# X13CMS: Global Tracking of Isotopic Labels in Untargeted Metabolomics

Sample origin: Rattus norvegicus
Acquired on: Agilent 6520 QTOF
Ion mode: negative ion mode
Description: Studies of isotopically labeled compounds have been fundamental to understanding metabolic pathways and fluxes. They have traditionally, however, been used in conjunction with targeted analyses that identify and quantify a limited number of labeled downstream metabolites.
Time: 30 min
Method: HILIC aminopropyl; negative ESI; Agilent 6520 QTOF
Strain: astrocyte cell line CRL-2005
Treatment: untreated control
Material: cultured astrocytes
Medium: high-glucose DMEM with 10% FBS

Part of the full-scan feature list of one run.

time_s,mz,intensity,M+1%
324,227.199,6.0e4,-
326,482.171,1.9e4,32
327,258.055,1.2e4,-
332,509.284,1.2e4,-
333,211.078,1.3e4,-
334,151.060,6.2e4,-
344,283.076,3.9e4,-
350,280.101,2.7e4,-
350,213.184,1.1e4,-
350,57.976,1.1e4,-
355,100.040,1.1e4,-
356,220.080,5.8e4,-
361,400.142,2.9e4,-
363,141.016,3.4e4,-
365,181.069,4.8e5,7
372,201.036,1.5e4,-
372,199.168,1.5e4,-
383,463.322,3.0e4,-
389,126.904,1.4e4,-
391,351.175,1.6e4,-
391,82.954,1.1e4,-
395,59.015,7.5e5,-
399,348.126,3.7e4,-
399,60.018,1.8e4,-
401,168.065,2.5e5,10
402,150.051,2.0e4,-
402,132.037,1.1e4,-
404,89.025,1.8e6,-
404,87.009,5.9e4,-
405,149.044,1.5e5,-
406,120.037,4.7e4,-
406,144.037,2.4e4,-
407,107.034,1.2e5,-
408,101.024,3.2e5,-
409,161.044,8.7e5,-
410,125.023,2.2e4,-
412,113.024,4.2e5,9
412,143.034,3.5e5,-
413,337.088,8.1e4,13
413,85.029,3.7e4,-
413,41.999,2.3e4,-
414,131.034,1.7e5,-
414,517.091,1.8e4,-
415,157.036,6.8e5,5
417,241.084,2.4e4,-
417,97.006,1.5e4,-
417,163.049,1.2e4,-
418,71.014,3.1e5,-
420,119.034,1.0e6,-
420,95.013,2.5e4,-
420,539.135,1.2e4,-
422,90.028,6.4e4,-
427,102.027,1.6e4,-
428,209.065,1.5e4,-
428,72.018,1.2e4,-
429,291.045,1.6e4,-
430,110.975,1.6e5,-
433,361.124,6.5e4,-
433,516.186,1.3e4,-
435,91.029,1.3e4,-
436,313.161,2.1e4,-
439,207.011,1.4e4,-
443,312.157,1.9e5,-
448,132.091,1.1e4,-
454,310.148,4.7e6,15
468,61.989,1.1e6,-
470,242.050,7.6e5,9
478,516.186,1.2e4,-
479,179.055,8.2e6,8
479,359.117,1.5e6,14
479,239.076,8.4e5,9
479,309.117,2.1e5,-
479,162.047,6.0e4,-
480,129.055,4.2e5,-
480,269.085,3.2e4,-
481,225.060,3.1e4,-
482,299.096,5.8e4,-
482,381.098,4.2e4,-
483,291.068,1.2e4,-
487,83.015,1.2e4,-
488,321.078,2.4e4,-
488,157.122,1.1e4,-
491,261.057,2.8e4,-
494,201.036,1.2e4,-
494,217.029,1.1e4,-
514,295.101,2.3e4,-
515,283.162,3.3e4,16
515,332.130,1.4e4,-
516,130.087,1.9e6,7
516,513.150,9.9e4,27
516,143.101,1.1e4,-
517,115.039,6.9e4,7
517,192.047,2.5e4,-
520,226.072,1.3e4,-
521,224.088,1.1e4,-
523,326.143,1.0e4,-
524,212.088,3.0e4,13
529,429.173,1.0e4,-
537,249.111,1.3e4,-
543,323.105,1.3e4,-
